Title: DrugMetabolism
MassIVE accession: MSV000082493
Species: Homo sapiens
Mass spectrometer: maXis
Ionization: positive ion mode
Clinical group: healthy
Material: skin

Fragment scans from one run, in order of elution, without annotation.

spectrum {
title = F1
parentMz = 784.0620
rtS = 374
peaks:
[87.039, 31]
[115.070, 36]
[117.084, 27]
[157.120, 34]
[175.128, 32]
[186.118, 24]
[197.117, 20]
[215.150, 19]
[244.159, 21]
[273.185, 25]
[365.144, 100]
[366.150, 20]
[389.264, 23]
[421.270, 20]
[505.308, 24]
[505.347, 27]
[563.385, 22]
[588.545, 35]
[604.537, 33]
[605.550, 22]
[606.544, 27]
[621.433, 19]
[679.445, 21]
[680.458, 27]
[745.561, 19]
[776.050, 65]
[781.137, 20]
[781.563, 34]
}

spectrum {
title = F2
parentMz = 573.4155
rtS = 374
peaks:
[121.095, 6]
[173.076, 9]
[175.145, 7]
[201.125, 9]
[215.176, 8]
[232.115, 12]
[251.242, 7]
[299.251, 7]
[313.258, 9]
[315.174, 13]
[317.171, 51]
[318.174, 22]
[319.190, 47]
[337.040, 7]
[337.105, 10]
[340.293, 7]
[377.243, 7]
[412.173, 7]
[412.366, 8]
[419.181, 8]
[457.375, 8]
[477.221, 8]
[493.406, 10]
[502.394, 7]
[570.418, 17]
[571.387, 8]
[571.454, 9]
[573.418, 100]
}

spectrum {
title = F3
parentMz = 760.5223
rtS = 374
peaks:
[87.038, 15]
[99.077, 20]
[101.091, 16]
[108.082, 36]
[115.073, 21]
[117.087, 75]
[137.103, 25]
[157.118, 26]
[166.122, 15]
[173.117, 11]
[175.132, 80]
[176.134, 12]
[195.149, 26]
[204.152, 48]
[215.159, 8]
[229.139, 8]
[233.174, 100]
[262.195, 21]
[291.217, 27]
[320.235, 10]
[349.261, 9]
[367.270, 10]
[425.310, 19]
[483.351, 13]
[580.524, 11]
[599.447, 8]
[757.536, 10]
[758.536, 11]
}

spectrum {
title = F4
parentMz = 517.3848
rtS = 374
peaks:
[98.981, 6]
[119.080, 6]
[122.101, 5]
[137.105, 8]
[149.091, 6]
[156.946, 5]
[171.073, 6]
[191.073, 6]
[191.130, 8]
[233.113, 35]
[234.109, 6]
[235.126, 7]
[259.122, 6]
[262.255, 5]
[277.070, 6]
[282.203, 9]
[311.235, 6]
[313.195, 5]
[325.283, 6]
[347.176, 11]
[370.205, 8]
[394.937, 8]
[442.361, 6]
[459.298, 10]
[499.277, 7]
[515.360, 15]
[515.392, 14]
[517.385, 100]
}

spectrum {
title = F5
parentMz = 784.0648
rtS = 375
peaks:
[99.078, 78]
[101.091, 47]
[117.084, 70]
[157.119, 58]
[175.128, 52]
[177.114, 39]
[215.146, 43]
[217.103, 34]
[262.192, 32]
[273.182, 32]
[301.200, 46]
[302.710, 31]
[331.229, 65]
[341.325, 31]
[365.135, 100]
[389.256, 51]
[411.351, 34]
[425.390, 33]
[447.299, 35]
[549.286, 38]
[605.543, 46]
[621.416, 36]
[763.964, 37]
[781.178, 39]
[781.515, 59]
[781.568, 56]
[782.213, 44]
[784.067, 93]
}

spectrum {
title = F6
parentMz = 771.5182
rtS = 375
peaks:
[81.025, 10]
[99.076, 20]
[101.091, 12]
[115.071, 16]
[117.087, 28]
[157.099, 17]
[175.133, 24]
[185.113, 14]
[186.123, 31]
[197.113, 12]
[215.143, 35]
[233.174, 18]
[244.164, 37]
[273.185, 26]
[302.210, 22]
[313.195, 9]
[387.237, 9]
[389.258, 16]
[447.291, 19]
[503.321, 9]
[505.335, 22]
[506.334, 10]
[563.379, 16]
[621.423, 15]
[737.503, 11]
[769.536, 9]
[769.674, 19]
[771.514, 100]
}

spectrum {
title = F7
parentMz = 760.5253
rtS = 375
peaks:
[87.039, 34]
[99.075, 21]
[101.091, 28]
[108.082, 78]
[115.072, 34]
[117.088, 61]
[137.102, 100]
[166.125, 85]
[175.131, 90]
[195.148, 33]
[200.120, 31]
[204.152, 79]
[215.164, 24]
[229.143, 20]
[233.175, 58]
[258.158, 16]
[262.197, 25]
[291.216, 47]
[309.229, 18]
[349.258, 26]
[365.137, 17]
[367.267, 19]
[407.308, 17]
[425.308, 19]
[598.539, 23]
[757.506, 26]
[757.583, 17]
[758.540, 16]
}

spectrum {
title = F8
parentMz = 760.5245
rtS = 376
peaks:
[87.039, 23]
[99.076, 21]
[101.090, 22]
[108.083, 53]
[115.071, 68]
[117.086, 67]
[137.104, 66]
[157.117, 33]
[159.135, 16]
[166.127, 31]
[173.113, 20]
[175.131, 100]
[195.153, 22]
[200.120, 39]
[204.153, 73]
[229.147, 19]
[233.172, 79]
[262.193, 41]
[291.217, 42]
[337.106, 18]
[345.737, 17]
[365.139, 15]
[411.281, 15]
[598.544, 17]
[756.995, 17]
[757.501, 19]
[757.572, 22]
[758.565, 15]
}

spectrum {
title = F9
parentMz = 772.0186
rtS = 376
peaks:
[81.026, 15]
[99.074, 23]
[117.087, 30]
[157.104, 10]
[157.120, 31]
[175.128, 14]
[185.113, 14]
[186.123, 36]
[214.135, 24]
[215.147, 16]
[233.174, 20]
[244.167, 33]
[273.184, 27]
[274.189, 15]
[302.206, 27]
[331.729, 12]
[389.252, 20]
[447.300, 29]
[505.340, 21]
[563.383, 31]
[564.381, 11]
[603.381, 10]
[621.421, 30]
[622.427, 11]
[679.454, 16]
[769.556, 14]
[769.671, 50]
[772.018, 100]
}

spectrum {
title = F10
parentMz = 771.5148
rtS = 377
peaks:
[99.076, 9]
[101.091, 17]
[115.072, 34]
[117.075, 10]
[117.089, 9]
[157.107, 17]
[175.135, 12]
[186.122, 20]
[206.140, 16]
[215.143, 20]
[233.176, 16]
[244.163, 24]
[273.191, 18]
[302.219, 8]
[331.748, 8]
[337.100, 27]
[371.249, 8]
[389.271, 10]
[447.293, 11]
[505.342, 15]
[563.383, 19]
[621.401, 8]
[622.421, 12]
[679.470, 15]
[680.456, 8]
[769.516, 8]
[769.671, 43]
[771.514, 100]
}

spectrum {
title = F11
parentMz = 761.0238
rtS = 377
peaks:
[99.077, 21]
[101.090, 29]
[108.081, 35]
[115.073, 20]
[117.086, 58]
[157.118, 42]
[166.136, 15]
[175.132, 69]
[200.122, 20]
[203.122, 15]
[204.155, 19]
[229.137, 14]
[233.175, 100]
[291.225, 17]
[345.242, 17]
[425.321, 13]
[445.233, 16]
[447.818, 15]
[578.520, 14]
[580.542, 15]
[597.525, 21]
[598.534, 14]
[599.537, 21]
[756.999, 17]
[757.512, 24]
[757.576, 17]
[758.524, 19]
[759.517, 24]
}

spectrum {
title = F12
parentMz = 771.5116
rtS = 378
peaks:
[116.075, 10]
[117.090, 21]
[157.125, 11]
[175.130, 15]
[180.980, 10]
[186.128, 15]
[215.144, 14]
[244.167, 13]
[293.209, 11]
[337.097, 11]
[360.248, 10]
[389.252, 12]
[397.357, 9]
[418.294, 9]
[431.283, 11]
[435.282, 12]
[447.303, 18]
[505.336, 15]
[563.373, 13]
[621.416, 16]
[625.014, 9]
[768.549, 13]
[769.018, 11]
[769.419, 10]
[769.517, 9]
[769.610, 16]
[769.672, 45]
[771.510, 100]
}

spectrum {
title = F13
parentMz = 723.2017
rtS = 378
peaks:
[87.041, 11]
[99.075, 20]
[108.082, 14]
[117.087, 100]
[137.105, 28]
[157.122, 47]
[173.078, 14]
[175.130, 75]
[176.135, 15]
[195.146, 12]
[204.150, 11]
[233.172, 41]
[234.177, 25]
[291.223, 27]
[338.107, 14]
[408.308, 12]
[425.310, 11]
[429.222, 10]
[437.248, 11]
[551.325, 11]
[607.389, 18]
[647.478, 11]
[663.454, 40]
[664.459, 24]
[721.408, 12]
[721.446, 13]
[721.502, 20]
[721.559, 14]
}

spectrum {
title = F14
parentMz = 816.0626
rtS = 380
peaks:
[88.041, 2]
[117.086, 3]
[133.081, 2]
[137.105, 5]
[175.130, 6]
[215.149, 2]
[233.173, 4]
[302.207, 5]
[337.103, 3]
[349.265, 3]
[356.366, 3]
[371.113, 3]
[447.301, 3]
[456.334, 3]
[594.324, 2]
[613.925, 3]
[634.579, 5]
[636.583, 2]
[652.585, 13]
[653.586, 3]
[654.594, 4]
[667.278, 2]
[735.515, 2]
[813.076, 4]
[813.582, 5]
[814.236, 4]
[814.559, 18]
[816.060, 100]
}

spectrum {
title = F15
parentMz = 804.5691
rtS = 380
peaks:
[81.026, 32]
[115.070, 28]
[117.086, 100]
[157.101, 29]
[159.136, 22]
[175.133, 52]
[186.126, 85]
[206.141, 35]
[215.144, 36]
[233.174, 34]
[234.172, 21]
[243.155, 39]
[244.165, 68]
[272.181, 25]
[273.186, 56]
[302.204, 50]
[302.710, 27]
[360.250, 26]
[389.248, 29]
[447.295, 29]
[505.337, 43]
[563.376, 28]
[621.413, 38]
[679.458, 34]
[737.499, 23]
[795.539, 23]
[801.038, 28]
[801.541, 29]
}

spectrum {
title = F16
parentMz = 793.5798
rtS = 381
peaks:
[99.075, 18]
[108.082, 47]
[115.073, 33]
[117.087, 87]
[137.104, 66]
[145.120, 11]
[157.118, 40]
[158.125, 11]
[166.125, 34]
[175.132, 75]
[195.148, 25]
[204.154, 42]
[233.173, 100]
[253.188, 11]
[262.194, 53]
[289.198, 12]
[291.216, 47]
[309.224, 14]
[320.245, 12]
[338.110, 10]
[349.260, 28]
[349.760, 15]
[367.266, 17]
[407.295, 11]
[416.295, 10]
[465.341, 20]
[483.354, 16]
[791.581, 14]
}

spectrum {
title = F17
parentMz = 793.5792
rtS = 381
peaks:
[87.039, 20]
[99.076, 24]
[101.093, 23]
[108.082, 45]
[115.071, 27]
[117.087, 71]
[118.091, 11]
[137.102, 35]
[157.119, 19]
[159.134, 13]
[166.125, 23]
[175.131, 96]
[176.135, 17]
[195.148, 34]
[204.152, 38]
[231.157, 12]
[233.173, 100]
[234.179, 15]
[262.194, 62]
[273.205, 11]
[291.217, 50]
[291.718, 14]
[320.237, 11]
[320.739, 11]
[349.257, 20]
[367.269, 17]
[425.314, 11]
[541.396, 16]
}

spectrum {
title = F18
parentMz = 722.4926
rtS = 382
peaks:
[101.091, 4]
[108.087, 5]
[115.070, 10]
[117.087, 31]
[137.103, 10]
[166.127, 6]
[175.131, 17]
[233.176, 7]
[251.176, 5]
[291.217, 7]
[383.140, 8]
[423.359, 5]
[439.207, 15]
[495.265, 20]
[496.273, 12]
[551.328, 32]
[552.331, 11]
[607.390, 55]
[608.391, 26]
[609.399, 5]
[663.452, 100]
[664.455, 61]
[665.455, 15]
[685.435, 30]
[686.437, 11]
[719.494, 6]
}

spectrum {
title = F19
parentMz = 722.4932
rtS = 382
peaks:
[108.080, 4]
[115.068, 4]
[117.088, 6]
[137.103, 4]
[175.130, 14]
[439.207, 11]
[495.268, 27]
[496.270, 12]
[551.330, 31]
[552.335, 10]
[607.393, 50]
[608.391, 22]
[609.388, 4]
[663.454, 100]
[664.456, 66]
[665.463, 10]
[685.435, 27]
[686.445, 8]
[719.464, 4]
}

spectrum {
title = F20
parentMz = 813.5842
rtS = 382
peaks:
[99.077, 37]
[101.094, 28]
[117.088, 39]
[177.112, 30]
[183.098, 23]
[186.123, 27]
[215.135, 33]
[233.181, 23]
[273.177, 35]
[302.210, 31]
[337.106, 34]
[371.248, 27]
[389.255, 36]
[429.280, 27]
[445.276, 24]
[503.329, 26]
[505.336, 63]
[563.374, 39]
[621.409, 40]
[634.583, 63]
[652.586, 39]
[653.579, 34]
[737.511, 53]
[770.661, 26]
[795.507, 33]
[809.604, 27]
[811.620, 26]
[813.586, 100]
}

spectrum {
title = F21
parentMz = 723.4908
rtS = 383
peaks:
[117.087, 5]
[439.205, 8]
[440.210, 5]
[495.265, 24]
[496.264, 12]
[551.327, 36]
[552.332, 10]
[607.392, 38]
[608.396, 17]
[609.395, 5]
[663.453, 100]
[664.460, 40]
[665.467, 12]
[685.433, 25]
[686.440, 8]
}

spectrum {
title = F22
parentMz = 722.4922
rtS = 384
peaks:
[383.138, 5]
[439.203, 12]
[495.265, 27]
[496.269, 10]
[551.325, 27]
[552.332, 13]
[607.391, 50]
[608.394, 18]
[663.455, 100]
[664.458, 55]
[665.461, 8]
[685.433, 17]
[686.434, 6]
}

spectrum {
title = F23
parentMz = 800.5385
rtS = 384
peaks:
[99.076, 31]
[117.085, 19]
[157.101, 26]
[157.118, 27]
[159.135, 18]
[175.131, 25]
[186.123, 53]
[206.139, 18]
[215.138, 22]
[233.172, 17]
[244.166, 30]
[273.188, 33]
[302.207, 25]
[331.220, 32]
[360.248, 12]
[389.252, 39]
[447.297, 28]
[503.315, 19]
[505.336, 45]
[561.360, 14]
[563.378, 36]
[619.401, 14]
[621.410, 35]
[679.457, 29]
[737.503, 34]
[795.546, 17]
[797.604, 19]
[800.533, 100]
}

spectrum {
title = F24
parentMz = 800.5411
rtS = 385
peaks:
[99.076, 20]
[101.092, 15]
[117.087, 46]
[157.101, 25]
[175.131, 24]
[186.121, 51]
[215.147, 28]
[233.177, 30]
[244.166, 40]
[273.188, 41]
[302.209, 31]
[360.748, 18]
[389.248, 13]
[445.270, 13]
[447.294, 29]
[505.335, 34]
[563.381, 27]
[564.380, 14]
[621.422, 28]
[677.442, 13]
[679.456, 24]
[680.464, 16]
[737.497, 22]
[795.530, 23]
[796.556, 14]
[797.611, 19]
[798.071, 13]
[800.539, 100]
}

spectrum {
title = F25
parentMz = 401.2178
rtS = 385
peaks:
[101.092, 8]
[102.089, 8]
[115.959, 12]
[133.974, 7]
[135.966, 14]
[137.965, 10]
[149.982, 12]
[163.075, 7]
[180.974, 7]
[187.042, 7]
[204.968, 8]
[268.086, 10]
[278.075, 8]
[299.161, 17]
[326.988, 8]
[327.992, 7]
[341.087, 8]
[352.680, 100]
[353.179, 29]
[354.167, 22]
[354.688, 11]
[354.944, 7]
[357.997, 14]
[360.185, 7]
[379.010, 11]
[380.008, 10]
[399.310, 45]
[401.214, 12]
}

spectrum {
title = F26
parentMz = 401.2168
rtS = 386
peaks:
[115.961, 18]
[163.076, 17]
[201.010, 10]
[247.931, 9]
[280.068, 11]
[281.073, 9]
[299.174, 12]
[304.920, 12]
[316.964, 9]
[327.190, 13]
[337.992, 12]
[346.997, 17]
[347.999, 11]
[352.677, 100]
[353.185, 50]
[353.684, 24]
[354.180, 23]
[354.675, 16]
[355.211, 12]
[357.998, 11]
[360.191, 15]
[368.007, 26]
[379.009, 10]
[382.393, 10]
[387.005, 24]
[389.717, 24]
[394.231, 12]
[399.310, 78]
}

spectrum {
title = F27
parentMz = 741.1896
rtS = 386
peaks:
[157.119, 15]
[167.054, 29]
[225.047, 13]
[239.094, 24]
[281.052, 15]
[299.062, 100]
[300.059, 24]
[342.216, 14]
[355.072, 31]
[356.077, 14]
[359.028, 60]
[364.254, 12]
[409.262, 12]
[415.038, 40]
[429.090, 54]
[430.092, 31]
[433.036, 16]
[435.283, 15]
[438.275, 14]
[503.108, 64]
[504.104, 16]
[506.345, 13]
[663.443, 13]
[665.452, 14]
[685.436, 18]
[737.503, 13]
[739.521, 19]
[739.569, 20]
}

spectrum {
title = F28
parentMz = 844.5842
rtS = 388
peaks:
[117.088, 6]
[137.105, 4]
[166.126, 4]
[175.149, 5]
[196.135, 5]
[215.139, 4]
[233.169, 6]
[234.181, 4]
[253.837, 5]
[310.697, 4]
[366.006, 4]
[383.179, 5]
[389.253, 6]
[503.403, 4]
[505.352, 4]
[711.414, 4]
[730.583, 4]
[792.501, 4]
[828.756, 5]
[841.244, 4]
[841.504, 4]
[841.584, 6]
[841.727, 4]
[841.918, 17]
[842.259, 6]
[842.618, 9]
[843.076, 4]
[844.581, 100]
}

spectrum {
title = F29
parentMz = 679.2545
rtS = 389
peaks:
[337.105, 41]
[338.107, 9]
[365.137, 100]
[366.138, 34]
[677.473, 8]
}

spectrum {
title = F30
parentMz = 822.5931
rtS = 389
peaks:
[87.040, 27]
[99.074, 35]
[108.082, 41]
[115.070, 42]
[117.086, 78]
[129.102, 12]
[137.103, 12]
[146.103, 11]
[157.120, 55]
[166.126, 34]
[175.131, 100]
[176.142, 13]
[195.148, 24]
[204.149, 55]
[227.198, 15]
[233.171, 83]
[262.194, 39]
[289.196, 11]
[291.217, 32]
[320.239, 13]
[349.270, 11]
[367.272, 19]
[425.305, 14]
[496.356, 15]
[572.400, 11]
[683.545, 12]
[790.644, 11]
[818.578, 13]
}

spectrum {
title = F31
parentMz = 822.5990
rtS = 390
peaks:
[83.078, 9]
[87.041, 24]
[99.078, 21]
[101.092, 26]
[108.082, 41]
[115.073, 34]
[117.088, 84]
[137.103, 45]
[157.120, 26]
[159.135, 31]
[166.127, 26]
[175.131, 100]
[195.147, 32]
[204.152, 22]
[233.174, 82]
[234.170, 14]
[253.192, 16]
[262.194, 26]
[291.221, 27]
[320.741, 10]
[349.246, 13]
[365.260, 13]
[367.271, 10]
[425.316, 14]
[483.350, 15]
[541.401, 9]
[599.436, 23]
[820.079, 10]
}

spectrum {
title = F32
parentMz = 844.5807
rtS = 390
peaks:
[99.076, 3]
[115.072, 4]
[157.121, 2]
[166.127, 2]
[175.131, 2]
[185.162, 2]
[215.140, 2]
[331.218, 2]
[338.104, 2]
[425.327, 2]
[438.279, 1]
[459.311, 2]
[476.841, 1]
[499.339, 2]
[500.343, 4]
[563.375, 2]
[621.419, 2]
[622.431, 2]
[708.932, 2]
[795.535, 2]
[796.534, 2]
[841.599, 5]
[841.917, 6]
[842.102, 6]
[842.264, 4]
[842.586, 5]
[842.862, 2]
[844.582, 100]
}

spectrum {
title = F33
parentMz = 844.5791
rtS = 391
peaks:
[185.117, 1]
[186.122, 1]
[206.163, 1]
[233.172, 3]
[273.192, 1]
[291.227, 1]
[293.199, 1]
[360.271, 1]
[365.139, 2]
[389.245, 1]
[447.301, 2]
[499.346, 2]
[505.339, 2]
[563.373, 1]
[677.445, 1]
[679.457, 1]
[778.997, 1]
[793.538, 1]
[793.576, 1]
[795.552, 1]
[811.085, 1]
[840.740, 1]
[841.082, 2]
[841.552, 3]
[841.931, 2]
[842.111, 9]
[842.603, 8]
[844.579, 100]
}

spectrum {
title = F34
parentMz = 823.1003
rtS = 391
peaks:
[87.039, 41]
[99.075, 13]
[108.083, 31]
[115.071, 33]
[117.087, 100]
[133.082, 10]
[137.104, 45]
[157.121, 23]
[159.132, 13]
[166.122, 19]
[175.130, 85]
[176.133, 20]
[195.146, 29]
[204.150, 54]
[215.160, 20]
[231.157, 21]
[233.174, 79]
[234.175, 21]
[262.195, 50]
[271.199, 9]
[291.218, 23]
[291.723, 9]
[309.227, 14]
[320.234, 29]
[349.258, 16]
[367.269, 28]
[407.293, 11]
[425.311, 17]
}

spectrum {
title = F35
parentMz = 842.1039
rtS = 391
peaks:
[115.072, 36]
[117.085, 100]
[157.107, 29]
[175.138, 36]
[195.149, 25]
[215.142, 33]
[217.103, 36]
[244.162, 61]
[301.192, 32]
[302.206, 36]
[337.120, 26]
[365.120, 52]
[389.272, 29]
[447.298, 58]
[500.340, 35]
[525.350, 24]
[679.449, 37]
[739.517, 28]
[791.836, 27]
[834.085, 36]
[840.585, 48]
[842.098, 55]
}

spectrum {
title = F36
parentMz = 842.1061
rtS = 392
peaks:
[99.076, 14]
[101.094, 17]
[115.071, 12]
[157.107, 20]
[166.126, 10]
[168.998, 9]
[233.178, 16]
[246.954, 9]
[302.203, 12]
[302.704, 12]
[366.775, 13]
[397.237, 9]
[447.300, 12]
[499.338, 18]
[500.348, 11]
[505.341, 15]
[561.198, 9]
[562.383, 16]
[563.523, 9]
[599.460, 9]
[621.423, 16]
[648.565, 10]
[679.475, 27]
[697.418, 9]
[733.458, 11]
[795.548, 16]
[839.625, 27]
[842.102, 100]
}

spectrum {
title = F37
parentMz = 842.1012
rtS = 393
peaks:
[99.077, 24]
[108.084, 22]
[115.072, 29]
[117.088, 19]
[175.131, 27]
[244.170, 25]
[273.191, 19]
[293.199, 18]
[302.195, 19]
[313.195, 18]
[337.103, 20]
[370.254, 16]
[389.255, 37]
[447.290, 16]
[503.329, 20]
[525.353, 40]
[540.414, 20]
[563.372, 20]
[564.385, 18]
[679.460, 24]
[737.500, 26]
[814.096, 18]
[834.078, 35]
[836.571, 24]
[839.570, 24]
[839.618, 17]
[840.261, 17]
[842.097, 100]
}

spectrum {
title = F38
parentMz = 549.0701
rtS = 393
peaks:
[87.037, 25]
[108.079, 37]
[115.071, 41]
[117.086, 100]
[137.105, 46]
[157.120, 41]
[166.131, 15]
[175.128, 20]
[195.142, 15]
[204.148, 22]
[217.100, 19]
[217.202, 19]
[223.066, 15]
[233.175, 45]
[273.199, 14]
[281.160, 19]
[291.208, 14]
[296.290, 14]
[296.331, 17]
[298.346, 65]
[305.138, 14]
[313.072, 14]
[465.331, 14]
[490.249, 14]
[500.412, 18]
[529.365, 14]
[546.351, 20]
[547.438, 18]
}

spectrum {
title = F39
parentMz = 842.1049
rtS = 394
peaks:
[101.090, 37]
[115.067, 28]
[135.093, 25]
[157.099, 47]
[157.124, 32]
[175.131, 96]
[185.116, 26]
[186.131, 26]
[233.180, 37]
[235.176, 31]
[251.171, 25]
[291.224, 27]
[302.206, 29]
[360.250, 42]
[389.266, 63]
[447.290, 100]
[505.332, 53]
[563.379, 46]
[563.448, 28]
[564.378, 31]
[621.405, 60]
[679.462, 43]
[737.494, 59]
[738.484, 30]
[834.595, 27]
[839.616, 54]
[840.137, 31]
[842.103, 99]
}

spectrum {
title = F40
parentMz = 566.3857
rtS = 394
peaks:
[120.044, 4]
[137.055, 14]
[138.053, 8]
[276.195, 8]
[291.194, 100]
[292.198, 14]
}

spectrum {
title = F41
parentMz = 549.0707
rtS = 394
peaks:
[79.058, 13]
[83.079, 16]
[87.037, 15]
[99.075, 16]
[108.082, 61]
[115.068, 32]
[117.088, 49]
[137.107, 52]
[157.129, 16]
[166.126, 33]
[173.108, 15]
[175.131, 100]
[207.018, 9]
[224.174, 14]
[233.175, 23]
[262.253, 25]
[298.348, 26]
[299.347, 9]
[337.106, 10]
[447.273, 10]
[494.065, 11]
[503.580, 9]
[506.600, 12]
[533.326, 10]
[533.464, 10]
[545.439, 9]
[546.408, 13]
[547.435, 12]
}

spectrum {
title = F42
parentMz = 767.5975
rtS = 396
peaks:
[81.024, 9]
[121.091, 9]
[155.052, 10]
[194.996, 17]
[195.999, 16]
[215.982, 10]
[219.784, 10]
[231.158, 13]
[257.224, 12]
[268.100, 12]
[298.874, 12]
[320.229, 9]
[367.356, 10]
[436.279, 9]
[489.333, 9]
[524.394, 9]
[650.073, 10]
[750.605, 9]
[764.298, 9]
[764.528, 44]
[764.865, 28]
[765.175, 23]
[765.416, 13]
[765.530, 35]
[765.602, 36]
[765.828, 9]
[766.040, 11]
[767.603, 100]
}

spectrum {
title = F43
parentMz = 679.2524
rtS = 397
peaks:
[227.203, 5]
[337.105, 48]
[338.111, 8]
[365.135, 100]
[366.139, 20]
}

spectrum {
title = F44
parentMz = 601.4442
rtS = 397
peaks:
[85.103, 7]
[135.027, 7]
[155.016, 6]
[159.104, 6]
[171.116, 7]
[178.995, 7]
[212.997, 9]
[215.171, 10]
[217.012, 7]
[217.103, 7]
[286.232, 7]
[301.297, 8]
[317.176, 15]
[319.176, 13]
[328.040, 8]
[336.179, 9]
[337.122, 10]
[345.326, 7]
[365.136, 19]
[411.362, 100]
[412.368, 21]
[413.375, 9]
[431.024, 8]
[444.312, 9]
[454.224, 8]
[523.428, 9]
[558.014, 8]
[601.443, 61]
}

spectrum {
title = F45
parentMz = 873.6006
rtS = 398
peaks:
[117.086, 9]
[164.092, 14]
[177.108, 21]
[186.120, 9]
[217.106, 13]
[221.155, 12]
[273.193, 9]
[275.096, 9]
[295.277, 12]
[302.207, 18]
[305.203, 10]
[353.725, 10]
[369.681, 10]
[387.039, 13]
[463.242, 10]
[491.880, 10]
[506.329, 19]
[525.348, 9]
[526.359, 12]
[545.358, 9]
[563.384, 11]
[794.368, 9]
[866.488, 13]
[870.105, 10]
[870.625, 15]
[871.130, 23]
[871.582, 17]
[873.598, 100]
}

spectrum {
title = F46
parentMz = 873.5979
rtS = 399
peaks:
[81.041, 4]
[87.041, 6]
[135.111, 5]
[139.095, 5]
[155.103, 5]
[177.115, 5]
[215.015, 5]
[234.171, 4]
[302.709, 9]
[339.236, 6]
[396.203, 5]
[428.263, 4]
[447.281, 5]
[467.324, 7]
[487.332, 9]
[583.406, 5]
[588.519, 5]
[671.974, 6]
[679.454, 5]
[764.018, 5]
[783.381, 4]
[815.226, 5]
[869.666, 5]
[870.635, 13]
[871.120, 7]
[871.573, 9]
[872.087, 8]
[873.600, 100]
}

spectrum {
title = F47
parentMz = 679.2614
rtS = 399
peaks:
[337.103, 41]
[338.110, 14]
[365.137, 100]
[366.140, 35]
}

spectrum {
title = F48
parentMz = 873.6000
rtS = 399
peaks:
[113.059, 3]
[118.093, 4]
[137.083, 3]
[181.126, 3]
[186.131, 3]
[217.103, 4]
[243.153, 3]
[293.201, 3]
[311.233, 3]
[344.901, 5]
[349.264, 3]
[371.748, 3]
[389.258, 4]
[402.237, 3]
[496.819, 3]
[621.414, 3]
[680.461, 3]
[738.503, 4]
[857.451, 3]
[858.961, 3]
[869.594, 3]
[869.701, 3]
[870.046, 3]
[870.637, 3]
[871.122, 6]
[871.633, 9]
[871.687, 4]
[873.597, 100]
}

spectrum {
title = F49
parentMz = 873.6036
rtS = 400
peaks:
[117.086, 2]
[173.079, 2]
[175.130, 3]
[186.121, 3]
[233.179, 2]
[233.215, 2]
[271.140, 2]
[291.217, 2]
[293.208, 2]
[296.082, 2]
[306.201, 2]
[326.228, 3]
[389.241, 2]
[409.270, 2]
[422.295, 2]
[447.299, 2]
[595.854, 2]
[621.416, 3]
[758.022, 2]
[829.111, 2]
[869.879, 2]
[870.131, 3]
[870.614, 3]
[870.690, 2]
[871.021, 2]
[871.115, 7]
[871.626, 12]
[873.601, 100]
}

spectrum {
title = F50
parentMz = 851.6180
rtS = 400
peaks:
[87.038, 16]
[99.075, 56]
[101.092, 26]
[108.081, 21]
[115.070, 23]
[117.086, 73]
[137.106, 24]
[157.122, 18]
[159.135, 16]
[166.126, 19]
[175.131, 100]
[204.152, 29]
[231.159, 16]
[233.175, 43]
[262.195, 22]
[289.181, 11]
[291.219, 41]
[296.182, 14]
[349.253, 17]
[349.762, 15]
[355.063, 12]
[367.267, 16]
[445.131, 11]
[496.334, 12]
[657.471, 18]
[847.639, 11]
[849.548, 11]
[849.649, 12]
}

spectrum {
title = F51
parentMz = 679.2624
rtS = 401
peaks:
[337.102, 48]
[338.109, 10]
[365.138, 100]
[366.138, 32]
[367.139, 6]
[677.526, 5]
}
